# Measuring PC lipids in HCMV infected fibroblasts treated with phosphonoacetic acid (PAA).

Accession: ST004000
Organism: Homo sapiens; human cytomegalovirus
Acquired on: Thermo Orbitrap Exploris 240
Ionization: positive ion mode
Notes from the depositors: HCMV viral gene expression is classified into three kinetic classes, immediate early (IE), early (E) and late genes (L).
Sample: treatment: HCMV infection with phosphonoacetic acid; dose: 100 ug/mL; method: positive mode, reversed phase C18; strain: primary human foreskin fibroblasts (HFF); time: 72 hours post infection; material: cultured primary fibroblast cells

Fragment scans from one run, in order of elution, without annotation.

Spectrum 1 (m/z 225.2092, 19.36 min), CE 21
88.112 12
100.112 75
102.128 100

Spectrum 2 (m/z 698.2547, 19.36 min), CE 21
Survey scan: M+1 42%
122.868 23
200.064 22
221.084 61
236.252 20
237.761 21
239.095 43
295.104 40
299.061 27
369.123 28
581.261 26
698.252 100

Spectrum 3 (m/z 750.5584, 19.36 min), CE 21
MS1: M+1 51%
88.112 100
663.453 1
750.558 56

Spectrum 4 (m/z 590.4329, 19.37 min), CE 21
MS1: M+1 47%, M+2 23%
102.128 100
350.887 12
442.383 17
524.518 14
590.430 27

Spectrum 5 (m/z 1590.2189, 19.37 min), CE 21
209.176 100
228.450 76
233.960 77
407.154 84
458.321 81
552.113 78
572.647 84
651.659 77
699.300 86
831.462 85
941.779 82
1157.348 86

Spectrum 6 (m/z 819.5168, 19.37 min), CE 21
97.038 91
200.093 98
256.842 83
333.387 82
660.413 100

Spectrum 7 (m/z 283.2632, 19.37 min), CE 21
52.982 6
89.060 8
93.091 6
102.128 7
161.082 7
201.761 6
283.263 100

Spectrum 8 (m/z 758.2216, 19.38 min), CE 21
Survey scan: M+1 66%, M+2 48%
81.927 3
149.045 7
186.041 3
221.085 7
225.043 5
239.094 6
252.186 3
281.052 16
295.105 3
299.062 27
319.794 3
341.018 6
355.071 14
359.029 15
404.985 3
415.036 14
429.088 13
435.437 3
503.107 12
758.221 100

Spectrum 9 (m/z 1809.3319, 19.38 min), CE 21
161.305 92
231.122 82
239.860 87
379.771 81
446.518 95
560.345 81
790.503 100
1205.436 95

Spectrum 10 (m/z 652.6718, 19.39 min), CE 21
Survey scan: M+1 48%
88.112 100
114.024 7
299.306 8
565.568 20
652.671 36

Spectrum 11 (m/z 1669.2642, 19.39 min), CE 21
223.746 94
242.739 82
268.633 83
274.803 96
292.870 81
516.624 87
589.625 82
625.111 100
698.261 84
747.648 91
853.169 87
997.094 98

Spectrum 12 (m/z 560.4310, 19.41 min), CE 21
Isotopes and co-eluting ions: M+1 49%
95.918 58
167.201 51
170.154 100
195.919 58
212.231 56
225.232 54
313.201 61
336.011 63
363.330 63

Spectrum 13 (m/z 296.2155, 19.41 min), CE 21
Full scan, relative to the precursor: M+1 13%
90.977 1
125.107 20
207.186 42
296.215 100

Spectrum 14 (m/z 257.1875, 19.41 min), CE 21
81.917 1
102.946 1
184.902 1
195.013 3
257.188 100

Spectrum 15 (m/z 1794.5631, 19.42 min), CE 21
173.966 62
354.895 69
496.221 72
519.378 100
541.358 84
608.838 67
1189.108 84

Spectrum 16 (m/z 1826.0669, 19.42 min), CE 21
161.724 78
167.606 100
319.024 81
397.250 87
756.623 83
1077.441 84
1478.619 98
1486.304 98

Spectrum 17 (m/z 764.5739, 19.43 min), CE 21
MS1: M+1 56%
102.128 100
663.453 1
764.574 36

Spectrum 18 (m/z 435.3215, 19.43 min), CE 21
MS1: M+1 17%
86.875 35
93.921 27
125.991 32
129.960 30
267.812 29
353.164 30
435.326 100

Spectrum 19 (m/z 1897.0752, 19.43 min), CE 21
162.904 75
186.674 86
222.057 74
295.851 78
551.585 80
689.777 72
1303.548 87
1649.517 100
1811.805 91

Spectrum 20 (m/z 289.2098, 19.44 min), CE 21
78.038 11
88.112 100
124.859 11
126.927 11
127.918 10
266.076 11

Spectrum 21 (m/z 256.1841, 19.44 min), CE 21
88.076 1
125.107 1
174.106 1
194.009 4
256.184 100

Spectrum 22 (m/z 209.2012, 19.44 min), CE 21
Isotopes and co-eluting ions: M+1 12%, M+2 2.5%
149.023 4
167.034 1
209.201 100

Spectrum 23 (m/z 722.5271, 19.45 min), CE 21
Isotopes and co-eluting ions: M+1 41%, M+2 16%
219.258 3
395.222 3
426.368 2
471.317 2
495.266 11
502.607 3
535.954 3
551.328 19
600.933 3
607.389 30
663.453 35
722.527 100

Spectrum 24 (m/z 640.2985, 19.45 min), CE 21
80.042 13
102.128 100
103.131 23
380.667 16
538.540 14

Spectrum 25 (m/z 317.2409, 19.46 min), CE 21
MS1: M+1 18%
65.029 7
71.924 7
102.128 100
225.886 9
251.869 8
273.187 7

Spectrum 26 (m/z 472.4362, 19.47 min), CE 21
102.128 100
128.066 35
172.033 42
467.501 36

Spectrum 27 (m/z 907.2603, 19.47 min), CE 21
269.981 16
321.118 17
907.262 100

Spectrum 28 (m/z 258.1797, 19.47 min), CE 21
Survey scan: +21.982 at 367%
69.085 4
107.877 3
191.014 3
196.005 8
258.179 100

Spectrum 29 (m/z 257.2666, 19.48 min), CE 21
75.110 1
77.985 1
96.857 1
105.102 1
130.982 1
194.009 1
195.012 3
252.214 1
257.267 100

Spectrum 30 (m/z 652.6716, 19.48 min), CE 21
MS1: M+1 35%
71.037 13
88.112 100
122.006 14
230.734 17
302.906 15
396.296 15
463.322 16
566.571 18
616.701 15
